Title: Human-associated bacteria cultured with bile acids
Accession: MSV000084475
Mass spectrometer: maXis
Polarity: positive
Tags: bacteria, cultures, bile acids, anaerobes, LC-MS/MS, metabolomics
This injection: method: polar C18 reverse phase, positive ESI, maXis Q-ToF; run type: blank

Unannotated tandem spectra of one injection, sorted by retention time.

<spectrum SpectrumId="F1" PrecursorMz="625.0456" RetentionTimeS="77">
<mz_values>622.0282 623.0314 540.0052 558.0191 477.9908 475.9919 393.9701</mz_values>
<intensity_values>999 169 142 58 55 39 37</intensity_values>
</spectrum>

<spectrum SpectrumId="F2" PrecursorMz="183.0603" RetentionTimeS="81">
<mz_values>97.9688 113.9654 100.9314 118.9443 141.9609 128.9385 131.9770 139.9612 159.9698 97.9946 95.9759 148.9785 99.9491 120.9899 84.9621 98.0743 83.9552 147.0919 119.9489 102.9478 88.9310 115.9761</mz_values>
<intensity_values>999 627 353 285 266 205 177 160 140 104 101 101 97 89 87 85 84 84 80 78 76 76</intensity_values>
</spectrum>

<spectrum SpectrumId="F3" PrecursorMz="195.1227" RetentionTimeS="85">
<mz_values>135.0449 107.0506 118.9676 150.9716 172.9638 135.0059 146.0311 108.0588 151.0084 106.9899 151.9602 136.0454 155.0852 186.9332 168.9978 133.9415 88.9543 162.9224 134.0972 152.1070 179.0628 160.9137</mz_values>
<intensity_values>999 482 102 88 80 77 74 66 64 61 60 58 58 58 55 53 52 50 47 47 46 44</intensity_values>
</spectrum>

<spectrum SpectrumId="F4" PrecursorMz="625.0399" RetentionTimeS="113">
<mz_values>622.0285 540.0052 623.0311 558.0162 477.9882</mz_values>
<intensity_values>999 162 140 64 49</intensity_values>
</spectrum>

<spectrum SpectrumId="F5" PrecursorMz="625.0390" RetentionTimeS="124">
<mz_values>622.0282 623.0308 540.0063 477.9879 558.0157 393.9692</mz_values>
<intensity_values>999 180 148 52 47 35</intensity_values>
</spectrum>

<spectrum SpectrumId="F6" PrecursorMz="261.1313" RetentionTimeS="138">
<mz_values>261.1330 218.9079 250.9496 184.9629 84.0800 124.0846 200.0739 205.0771 110.9741 244.8901 178.9642 84.9585 138.0662 196.9147 214.9331 159.0810 98.9730</mz_values>
<intensity_values>999 115 105 88 86 86 80 80 78 78 73 65 63 61 61 54 48</intensity_values>
</spectrum>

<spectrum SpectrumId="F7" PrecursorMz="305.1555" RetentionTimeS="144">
<mz_values>305.1576 84.0790 264.1824 280.8810 224.9404 168.9905 204.9395 275.0202 177.8639 246.1463 216.0895 225.8115 258.8738 75.0013 145.0210 89.0721 90.9881 188.8227 271.9406 184.8665 118.9405 284.1526</mz_values>
<intensity_values>999 179 108 106 99 97 95 93 89 85 84 84 80 78 78 76 76 76 76 74 72 72</intensity_values>
</spectrum>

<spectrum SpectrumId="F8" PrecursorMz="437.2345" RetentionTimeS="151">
<mz_values>437.2359 84.0803 227.9618 335.8578 418.2228 190.9250 225.9631 192.9172 274.8360 335.3714 83.0650 174.8947 261.0724 286.8975 273.0097 120.0775 328.2280 330.8352 209.0986 336.0610 254.8548</mz_values>
<intensity_values>999 168 107 102 100 96 95 93 84 81 74 74 74 74 63 58 53 53 51 49 44</intensity_values>
</spectrum>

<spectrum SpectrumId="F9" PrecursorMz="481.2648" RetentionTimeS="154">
<mz_values>481.2612 366.9917 382.3914 342.7979 154.1000 339.0448 344.8612 379.8059 412.3911 268.9803 348.9965 391.3870 434.9977 329.1028 364.7593 259.9483 120.9554 222.8413 406.3270 369.9889 385.1474 284.8724</mz_values>
<intensity_values>999 120 113 93 90 84 84 84 81 79 79 79 79 75 75 73 72 72 72 68 68 66</intensity_values>
</spectrum>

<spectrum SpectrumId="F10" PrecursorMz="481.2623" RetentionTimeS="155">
<mz_values>481.2634 166.0885 315.9617 264.9630 314.0969 321.0927 429.8094 382.1142 173.0459 90.9753 189.0338 129.1066 206.8762 242.9782 82.9422 271.0229 362.9737 403.0035 477.0481 272.9825 101.0506 268.8984</mz_values>
<intensity_values>999 57 55 54 54 54 54 52 49 48 48 44 44 44 43 43 43 43 42 40 38 36</intensity_values>
</spectrum>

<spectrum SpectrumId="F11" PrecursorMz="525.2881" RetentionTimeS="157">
<mz_values>525.2892 222.1421 360.2173 355.3291 385.1474 365.9889 419.7838 317.8287 179.0613 383.1757 186.1281 273.9676 366.8194 416.9653 262.9328 268.9065 257.0774 363.9008 389.9041 227.0033 285.1519 472.0369</mz_values>
<intensity_values>999 140 140 122 120 117 112 110 105 105 102 100 100 100 97 97 92 87 85 82 80 80</intensity_values>
</spectrum>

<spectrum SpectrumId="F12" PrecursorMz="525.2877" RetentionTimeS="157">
<mz_values>525.2884 337.9081 257.0627 416.9875 301.1758 195.0979 115.9603 194.9333 368.9857 335.1396 299.8097 352.9745 361.0997 418.9357 292.8512 455.0921 254.8888 264.9575 181.0155 337.0033 386.9299 464.8453</mz_values>
<intensity_values>999 166 129 102 95 92 88 85 85 74 72 72 70 67 65 63 62 62 58 56 53 51</intensity_values>
</spectrum>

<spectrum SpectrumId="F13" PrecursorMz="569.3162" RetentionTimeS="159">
<mz_values>569.3153 460.9013 455.9521 84.0844 458.8552 501.8947 423.8661 447.7642 113.0558 397.2092 232.9235 304.9911 364.9196 155.0824 117.0768 307.0991 180.9285 454.8232 346.8409 374.8562 345.8448 378.7045</mz_values>
<intensity_values>999 182 152 129 126 126 121 121 119 119 116 116 116 114 111 111 106 106 101 99 96 96</intensity_values>
</spectrum>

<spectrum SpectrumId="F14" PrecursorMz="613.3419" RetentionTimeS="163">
<mz_values>613.3372 277.0132 578.6663 476.9866 251.9388 506.7318 341.1587 318.8574 118.0866 414.8103 456.8105 276.9688 371.2120 403.9028 238.9250 129.1008 229.0080 365.1487 382.8712 540.0036 436.9825 463.8834</mz_values>
<intensity_values>999 177 150 131 123 121 114 109 106 104 102 99 97 92 87 85 85 85 82 82 80 80</intensity_values>
</spectrum>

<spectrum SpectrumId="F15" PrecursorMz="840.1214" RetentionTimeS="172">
<mz_values>219.1008 644.0049 752.0135 690.8146 159.0761 539.6989 252.9708 506.6119 630.8138 80.9491 462.8563 472.8436 604.2995 235.1330 636.8682 329.2180 440.2127 612.8359 763.6677 83.0191 629.9481 637.9844</mz_values>
<intensity_values>999 156 136 134 124 121 109 109 109 106 104 94 94 92 89 87 87 87 87 82 82 82</intensity_values>
</spectrum>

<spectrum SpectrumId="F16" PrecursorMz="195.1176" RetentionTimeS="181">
<mz_values>135.0445 107.0494 136.0490 131.9295 93.0754 77.0396 167.0631 124.0789 135.1185 135.0107 193.0304 156.9630 112.9564 136.9303 183.9108 147.0815 176.9870 92.8997 169.9205</mz_values>
<intensity_values>999 483 144 81 71 59 56 55 55 53 50 48 46 46 46 42 40 39 35</intensity_values>
</spectrum>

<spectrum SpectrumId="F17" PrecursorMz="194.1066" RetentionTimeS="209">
<mz_values>135.0439 107.0492 107.9629 121.0849 136.0493 172.9495 137.0488 150.9814 138.9645 79.0514 84.9594 82.9349 108.0567 170.9136 151.0281 109.9301 181.9152</mz_values>
<intensity_values>999 558 119 115 115 104 100 94 92 85 83 81 79 75 70 68 53</intensity_values>
</spectrum>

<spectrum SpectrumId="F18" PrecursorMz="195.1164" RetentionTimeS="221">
<mz_values>135.0448 107.0475 136.0486 91.0556 109.9279 134.9648 155.0711 174.9739 84.9579 117.9982 136.9270 92.9026 82.9203</mz_values>
<intensity_values>999 322 175 87 69 67 60 59 54 54 53 50 49</intensity_values>
</spectrum>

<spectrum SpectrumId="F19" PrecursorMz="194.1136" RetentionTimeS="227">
<mz_values>135.0432 107.0487 194.1160 90.9007 136.0451 139.9612 123.0417 109.0697 137.9854 185.0574 91.0519 124.9558 108.0395 151.0584 158.0088 131.9340 150.8904 89.0368 84.9560</mz_values>
<intensity_values>999 755 402 178 135 113 107 103 100 98 88 88 84 84 78 62 55 47 45</intensity_values>
</spectrum>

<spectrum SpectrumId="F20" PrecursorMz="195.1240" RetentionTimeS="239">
<mz_values>135.0459 107.0491 84.9592 108.0559 130.0231 151.0588 184.9581 138.9647 82.9820 98.0612 111.9709 136.0462 106.0707 176.0011</mz_values>
<intensity_values>999 668 142 121 73 62 58 57 53 51 45 45 44 32</intensity_values>
</spectrum>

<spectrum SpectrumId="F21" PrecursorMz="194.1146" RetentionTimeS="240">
<mz_values>135.0444 107.0492 108.0558 136.0482 79.0540 95.9354 107.0865 106.0479 97.9648 154.9442 113.9639 128.9574 100.8936</mz_values>
<intensity_values>999 650 144 140 123 123 94 70 68 64 62 62 59</intensity_values>
</spectrum>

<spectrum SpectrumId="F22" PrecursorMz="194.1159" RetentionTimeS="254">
<mz_values>135.0454 107.0483 79.0574 104.0220 136.0484 120.9331 134.0194 123.0128 95.0744 169.0761 164.9459 105.0712 184.9538 84.9580 186.9312 170.9612 90.9055 111.0108 129.0236 194.1164 156.9667 110.9122</mz_values>
<intensity_values>999 323 102 95 93 92 89 80 74 72 70 67 67 61 61 59 58 55 53 50 46 41</intensity_values>
</spectrum>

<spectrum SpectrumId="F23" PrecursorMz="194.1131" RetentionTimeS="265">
<mz_values>135.0445 107.0480 129.0398 133.0704 167.9982 78.0103 90.9057 152.9308 178.1340 150.9373 174.8756 138.0340 137.9610 81.9597 106.0741</mz_values>
<intensity_values>999 497 76 76 67 64 62 61 56 55 50 49 46 38 37</intensity_values>
</spectrum>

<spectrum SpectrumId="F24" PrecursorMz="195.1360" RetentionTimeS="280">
<mz_values>135.0438 107.0503 179.1473 98.0644 79.0516 80.9471 91.0531 132.9710 145.9128 140.9992 174.9730 113.9409 132.9325 177.1418 136.0453 150.1277 140.9500 101.0786</mz_values>
<intensity_values>999 510 83 79 62 55 55 55 55 52 48 43 43 43 42 38 36 33</intensity_values>
</spectrum>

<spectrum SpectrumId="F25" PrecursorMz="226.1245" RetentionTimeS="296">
<mz_values>91.0553 84.9582 181.0985 118.9219 128.9457 116.9704 141.9564 93.0701 146.9610 208.0359 122.9612 105.9335 118.9659 152.0625 204.9259 136.9366 174.9802 114.9504 158.9235 153.9507 100.9332 100.9910</mz_values>
<intensity_values>999 124 117 114 109 107 107 104 104 102 99 97 92 92 92 89 87 82 74 69 67 57</intensity_values>
</spectrum>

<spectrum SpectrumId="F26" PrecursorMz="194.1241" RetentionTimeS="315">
<mz_values>135.0437 107.0505 84.9598 100.9378 113.9743 160.9240 186.9354 132.9276 133.9586 84.9366 118.9655 126.9356 172.9779 194.1221 113.0722</mz_values>
<intensity_values>999 608 189 117 89 81 65 63 63 61 61 56 49 49 46</intensity_values>
</spectrum>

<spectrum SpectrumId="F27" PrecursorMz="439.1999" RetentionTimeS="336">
<mz_values>437.1969 152.0553 236.9380 288.9354 203.0302 310.0235 133.9686 340.0282 437.4317 327.2195 346.7937 107.9615 232.9137 377.0953 303.1124 304.9810 350.9019</mz_values>
<intensity_values>999 146 140 102 100 100 96 94 87 76 76 74 74 70 59 59 55</intensity_values>
</spectrum>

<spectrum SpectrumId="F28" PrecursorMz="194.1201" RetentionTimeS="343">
<mz_values>135.0453 107.0506 151.0969 119.9471 97.9918 136.0468 188.9223 151.9473 133.1038</mz_values>
<intensity_values>999 465 111 100 83 77 67 63 46</intensity_values>
</spectrum>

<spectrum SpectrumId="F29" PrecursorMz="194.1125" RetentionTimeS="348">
<mz_values>107.0490 135.0453 194.1145 178.9072 192.1732 84.9394 121.0272 136.0458 79.0545 170.9165 188.9247</mz_values>
<intensity_values>999 576 156 107 93 77 74 61 60 60 47</intensity_values>
</spectrum>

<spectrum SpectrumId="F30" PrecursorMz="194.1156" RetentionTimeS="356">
<mz_values>135.0457 107.0489 194.1163 134.9770 83.9434 185.0524 122.0588 89.0388 152.9331 120.9579 81.9365 164.0140</mz_values>
<intensity_values>999 440 109 69 64 59 57 55 55 52 48 33</intensity_values>
</spectrum>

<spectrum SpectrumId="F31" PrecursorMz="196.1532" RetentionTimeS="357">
<mz_values>107.0489 135.0432 91.0554 151.0253 136.0452 156.9654 84.9611 194.1210 186.0213 154.9471 77.0367 93.0390 136.9328</mz_values>
<intensity_values>999 586 419 135 126 117 109 91 87 80 74 67 59</intensity_values>
</spectrum>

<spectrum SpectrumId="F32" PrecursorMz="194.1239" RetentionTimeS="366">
<mz_values>135.0447 107.0491 172.0092 79.0580 111.9137 110.0103 118.8762 159.0503 160.9066 141.9454 172.1113 116.9692</mz_values>
<intensity_values>999 573 119 105 90 86 83 79 70 66 57 55</intensity_values>
</spectrum>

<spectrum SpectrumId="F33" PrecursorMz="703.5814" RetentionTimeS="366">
<mz_values>184.0728 92.9828 226.9550 522.7626 185.0320 598.9601 482.8601 99.9901 388.0546 256.2707 376.0704 116.9637 566.9445 165.0446 236.9223 335.0417 496.8070 185.0741 639.1035 133.9831 306.9886 185.8134</mz_values>
<intensity_values>999 139 135 102 94 94 92 90 88 86 86 82 80 74 70 70 70 68 68 65 65 63</intensity_values>
</spectrum>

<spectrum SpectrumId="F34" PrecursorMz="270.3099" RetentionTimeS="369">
<mz_values>186.2249 126.9027 133.1055 203.0664 262.0800 91.0515 227.0790 114.9696 162.9941 225.0496 245.0895 263.0992</mz_values>
<intensity_values>999 288 243 243 243 232 220 215 215 198 181 141</intensity_values>
</spectrum>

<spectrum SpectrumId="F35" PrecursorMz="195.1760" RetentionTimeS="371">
<mz_values>135.0441 107.0517 139.1086 83.0503 108.0529 95.0905 124.0897 85.9399 97.0820 78.0453 79.0575 141.1153 113.9384 153.1008 124.9748 109.0890 102.9490 136.0477</mz_values>
<intensity_values>999 404 188 134 103 86 73 72 72 65 65 58 56 56 54 52 49 44</intensity_values>
</spectrum>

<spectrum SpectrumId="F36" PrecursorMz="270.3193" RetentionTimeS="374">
<mz_values>270.3181 111.8557 186.2200 195.0802 152.9485 133.0397 187.2292 102.1295 209.0460 231.0743 85.1008 116.9621 256.2717</mz_values>
<intensity_values>999 183 159 69 61 57 49 48 45 43 40 40 35</intensity_values>
</spectrum>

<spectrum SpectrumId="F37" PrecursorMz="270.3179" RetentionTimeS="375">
<mz_values>270.3153 186.2227 184.2055 195.1001 249.0905 157.0990 197.0806 222.1396 85.9431 98.9835 208.9720 127.9650 102.1307 113.9645 134.9572</mz_values>
<intensity_values>999 222 96 76 74 69 60 60 58 51 51 50 49 44 39</intensity_values>
</spectrum>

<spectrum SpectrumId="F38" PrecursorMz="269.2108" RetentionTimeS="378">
<mz_values>186.2209 184.2132 249.2458 211.0986 158.1901 102.1266 261.1020 187.8852</mz_values>
<intensity_values>999 346 248 238 211 194 178 113</intensity_values>
</spectrum>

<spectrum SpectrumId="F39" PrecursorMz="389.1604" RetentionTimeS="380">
<mz_values>247.0478 287.0536 305.0643 229.0349 211.0212 323.0745 184.8884 265.0543 325.0614 212.0239 248.0522 91.0574 164.9998 306.0638 311.8245 271.0804 324.0732 230.0346 269.0340 128.9531 271.0205 193.0069</mz_values>
<intensity_values>999 431 359 238 204 190 163 128 121 119 112 98 87 78 78 76 76 67 67 62 62 60</intensity_values>
</spectrum>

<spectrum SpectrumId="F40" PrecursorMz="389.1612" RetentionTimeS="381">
<mz_values>247.0476 229.0356 323.0778 287.0547 211.0262 248.0477 305.0670 91.0544 230.0381 324.0927 249.0411 325.0586 288.0650 307.0595 184.8913 326.0593 269.0548 132.9850 231.0621 194.9369 185.8910 187.0756</mz_values>
<intensity_values>999 744 599 451 395 337 326 252 237 222 190 148 129 116 110 99 97 95 77 73 66 64</intensity_values>
</spectrum>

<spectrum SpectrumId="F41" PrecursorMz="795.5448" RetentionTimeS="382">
<mz_values>795.5461 526.8412 683.4912 128.9522 200.9544 382.8429 341.0950 90.9748 227.9512 477.2114 166.0646 725.5553 690.9219 254.8914 590.1774 708.0945 542.4914 650.2175 242.9656 736.5146 86.0951 666.4913</mz_values>
<intensity_values>999 145 138 133 129 124 110 106 101 99 96 92 90 87 87 87 85 85 83 83 78 78</intensity_values>
</spectrum>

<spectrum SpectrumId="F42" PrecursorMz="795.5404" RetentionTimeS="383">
<mz_values>795.5440 666.4775 458.8898 226.9534 352.9084 190.9949 585.0503 725.5671 332.9208 536.5097 546.1922 320.8577 724.9873 502.7053 590.9288 295.2886 360.8511 542.7316 316.8755 524.7772 289.0170 523.0834</mz_values>
<intensity_values>999 157 123 114 114 112 112 110 100 100 98 96 94 91 91 89 89 89 87 82 80 80</intensity_values>
</spectrum>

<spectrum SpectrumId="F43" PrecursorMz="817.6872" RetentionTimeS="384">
<mz_values>184.0751 185.0770 158.9642 478.8730 815.7200 611.0012 200.9453 216.1035 77.0216 565.9940 216.9153 475.2195 226.9504 334.8535 389.0640 614.6608 184.0390 294.9380 612.9869 658.9987 238.9049 364.1605</mz_values>
<intensity_values>999 152 129 83 83 78 75 75 73 73 68 57 55 55 52 52 49 49 48 47 46 44</intensity_values>
</spectrum>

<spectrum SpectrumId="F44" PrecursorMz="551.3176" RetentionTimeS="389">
<mz_values>551.3159 109.1004 128.9564 126.0654 206.9080 301.1183 509.2098 311.2753 259.1069 549.3450 548.3734 244.1157 549.2922 212.9275 340.2123 251.0227 378.1988</mz_values>
<intensity_values>999 103 95 81 76 76 67 63 57 57 54 47 47 41 41 38 36</intensity_values>
</spectrum>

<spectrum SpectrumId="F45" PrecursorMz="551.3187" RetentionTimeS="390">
<mz_values>551.3154 184.8923 480.2677 262.9280 272.9539 289.0682 548.3764 90.9742 223.1152 381.1927 192.9188 280.8950 479.2191 382.2919 161.0229</mz_values>
<intensity_values>999 153 80 71 67 67 67 61 61 61 54 52 50 47 45</intensity_values>
</spectrum>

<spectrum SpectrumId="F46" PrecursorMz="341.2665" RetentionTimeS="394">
<mz_values>341.2652 339.3424 83.0824 154.1318 163.1111 114.0916 156.9498 105.0322</mz_values>
<intensity_values>999 60 54 54 48 43 39 26</intensity_values>
</spectrum>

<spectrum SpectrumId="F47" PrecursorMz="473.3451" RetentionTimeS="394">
<mz_values>473.3444 128.9557 200.9548 471.4721 226.8647 171.0319 181.1242 471.2369 161.0227 201.9535 121.9789 376.2167 470.3727 415.2595 441.1298</mz_values>
<intensity_values>999 35 33 28 25 25 25 22 21 21 21 19 16 15 15</intensity_values>
</spectrum>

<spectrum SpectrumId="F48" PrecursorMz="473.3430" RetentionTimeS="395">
<mz_values>473.3474 200.9536 90.9769 135.0058 184.8910 227.2066 471.3311 261.0951 127.0399 429.3168 128.9516 227.9545 453.3012 206.9115 221.0221 417.2601 173.0175 280.8963 412.0870 244.8473</mz_values>
<intensity_values>999 122 103 51 51 39 39 39 35 35 33 31 31 28 27 26 22 22 19 18</intensity_values>
</spectrum>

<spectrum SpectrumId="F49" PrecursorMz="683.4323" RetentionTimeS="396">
<mz_values>683.4349 128.9516 352.8963 463.2391 216.9243 411.1111 477.2412 661.8692 213.1151 328.3074 210.0813 388.8481 346.2553 362.8557 396.8932 300.1882 664.0742 346.8068 345.2844 469.9980 546.0059 267.1238</mz_values>
<intensity_values>999 113 110 83 69 68 64 63 62 62 61 59 57 57 57 56 56 53 52 52 51 50</intensity_values>
</spectrum>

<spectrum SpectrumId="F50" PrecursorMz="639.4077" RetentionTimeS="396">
<mz_values>639.4147 127.0384 228.9561 377.2491 128.9587 174.9626 196.1271 523.5439 408.2410 192.9914 637.0945 201.9494 200.9586 264.2710 347.7923 270.2454 496.7276 439.2752 354.8391 410.0973 530.8575 378.8451</mz_values>
<intensity_values>999 121 118 114 112 112 112 88 86 82 82 80 77 77 77 75 73 69 67 62 60 58</intensity_values>
</spectrum>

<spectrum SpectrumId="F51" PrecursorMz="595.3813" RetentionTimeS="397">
<mz_values>595.3826 252.8784 253.8773 200.9507 140.9569 409.1041 216.9507 252.9671 277.2150 171.0509 563.3547 377.2532 90.9749 238.9382 250.0858 578.3265 593.5712 198.1829 213.0535 146.9993 280.9136 593.3820</mz_values>
<intensity_values>999 192 141 129 67 67 66 58 57 53 51 50 49 49 49 47 46 45 45 44 44 44</intensity_values>
</spectrum>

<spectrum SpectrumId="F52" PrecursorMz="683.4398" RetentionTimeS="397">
<mz_values>683.4302 90.9770 500.1585 353.8063 264.9284 310.9306 272.8907 222.9105 411.1131 284.8882 418.9935 174.9538 354.9733 177.0916 487.2796 301.1703 437.1892 313.1644 345.2347 409.3535 235.1253 398.8430</mz_values>
<intensity_values>999 173 138 95 89 87 86 84 78 76 76 75 75 73 69 67 67 65 65 65 64 64</intensity_values>
</spectrum>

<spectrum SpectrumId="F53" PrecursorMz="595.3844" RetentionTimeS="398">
<mz_values>595.3856 252.8796 200.9547 184.8855 253.8855 320.8614 373.2102 576.3342 90.9770 278.2123 412.8486 265.8997 201.0689 244.8952 345.2484 452.2298 155.0685 214.0586 343.2274 228.8762 200.7950 305.2444</mz_values>
<intensity_values>999 235 161 125 107 99 89 73 70 68 65 63 62 58 58 58 57 57 57 55 54 54</intensity_values>
</spectrum>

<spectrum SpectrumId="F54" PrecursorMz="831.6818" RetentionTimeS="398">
<mz_values>184.0739 185.0739 200.9518 125.0023 264.2727 226.9486 353.9177 420.9049 377.2549 752.8148 489.8016 126.0077 294.9444 346.2290 542.4821 83.0860 191.0231 282.2915 352.9214 616.6063 793.0792</mz_values>
<intensity_values>999 120 77 58 51 48 48 48 42 40 39 38 37 37 37 34 34 34 31 31 31</intensity_values>
</spectrum>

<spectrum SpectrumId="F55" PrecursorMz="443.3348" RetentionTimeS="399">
<mz_values>443.3372 441.3189 176.9684 441.3660 435.9610 158.9647 263.8509 119.0861 184.8901 80.9508 333.2073 208.1020 226.9456 331.1111 375.2265 343.2183</mz_values>
<intensity_values>999 191 87 68 64 58 57 55 54 51 47 46 46 44 38 28</intensity_values>
</spectrum>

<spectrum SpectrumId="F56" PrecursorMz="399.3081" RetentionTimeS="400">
<mz_values>399.3091 196.1090 397.2940 283.2513 265.0497 309.1273 126.9704 353.2083 131.0877 80.0607 185.0807 241.0605 284.8084 302.1478 267.0768 343.2109 184.8899</mz_values>
<intensity_values>999 65 63 55 53 47 44 40 39 37 37 36 36 36 34 31 28</intensity_values>
</spectrum>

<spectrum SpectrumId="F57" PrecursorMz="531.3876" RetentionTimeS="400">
<mz_values>531.3895 184.8891 200.9553 90.9758 528.4662 529.3583 284.2975 363.2421 275.1109 190.9218 132.9979 441.3395 526.5373 307.1895 326.9001 224.8845</mz_values>
<intensity_values>999 73 57 47 44 40 39 39 38 34 32 30 30 29 26 19</intensity_values>
</spectrum>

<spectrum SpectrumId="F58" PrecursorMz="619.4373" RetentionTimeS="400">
<mz_values>540.0076 619.4371 477.9851 475.9922 558.0113 351.9559 413.9813 393.9736 331.9580 394.9845 353.9580 287.9507 311.9478 290.9276 289.9397 373.9616 291.9395 280.8931 455.9792 415.9715 354.9609 559.0182</mz_values>
<intensity_values>999 536 535 309 234 188 176 173 152 102 96 95 93 84 77 77 75 66 65 63 59 55</intensity_values>
</spectrum>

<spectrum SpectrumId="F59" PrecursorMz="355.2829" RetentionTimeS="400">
<mz_values>355.2833 101.0428 133.0670 95.0178 115.0560 103.0218 353.2186 131.0505 77.0065 85.0994 80.9489 96.9972 311.3012 353.2773 109.0306 184.0768 265.2732 97.1032 165.1051 138.0619 179.1804 124.0853</mz_values>
<intensity_values>999 119 103 91 74 55 53 46 44 42 40 40 40 40 38 37 36 35 35 34 34 34</intensity_values>
</spectrum>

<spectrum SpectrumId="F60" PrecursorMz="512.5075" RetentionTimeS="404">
<mz_values>283.2648 256.2648 512.5098 284.2672 274.2690 257.2689 97.1009 284.2976 113.9619 231.0743 307.1319 305.9796 509.2317 435.2383 464.2211 262.8682 379.2398 174.0326 184.8850 185.8844 340.2953 171.0171</mz_values>
<intensity_values>999 780 297 126 101 100 74 71 70 69 64 56 56 55 55 50 49 48 48 44 44 43</intensity_values>
</spectrum>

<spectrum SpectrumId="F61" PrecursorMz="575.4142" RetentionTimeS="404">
<mz_values>575.4108 346.7912 573.3970 374.9351 90.9758 342.9941 226.9509 254.9063 257.1918 184.8933 200.9517 437.2072 532.1965 573.3334 128.9536 195.1016 254.8612 260.8929 322.8987 537.1741 263.8679 535.2810</mz_values>
<intensity_values>999 68 51 48 36 30 28 28 28 26 26 26 26 26 26 26 26 25 25 25 24 23</intensity_values>
</spectrum>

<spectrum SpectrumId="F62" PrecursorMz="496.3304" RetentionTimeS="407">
<mz_values>90.9771 226.9516 496.3237 158.9632 226.8746 350.0994 83.0607 325.2114 494.2774 493.2559 184.8828 289.1343 259.0936 379.0917 227.8881 494.2515 494.5742 161.1374 224.9641 209.1098 310.8330 493.4594</mz_values>
<intensity_values>999 965 651 467 137 125 122 95 95 93 89 84 76 76 74 72 70 68 68 65 65 57</intensity_values>
</spectrum>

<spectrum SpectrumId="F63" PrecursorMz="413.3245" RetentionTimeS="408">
<mz_values>413.3245 345.2433 210.9471 115.0980 177.1639 411.1979 411.3070 283.2602 90.9699 343.2087</mz_values>
<intensity_values>999 70 66 64 64 53 52 49 44 43</intensity_values>
</spectrum>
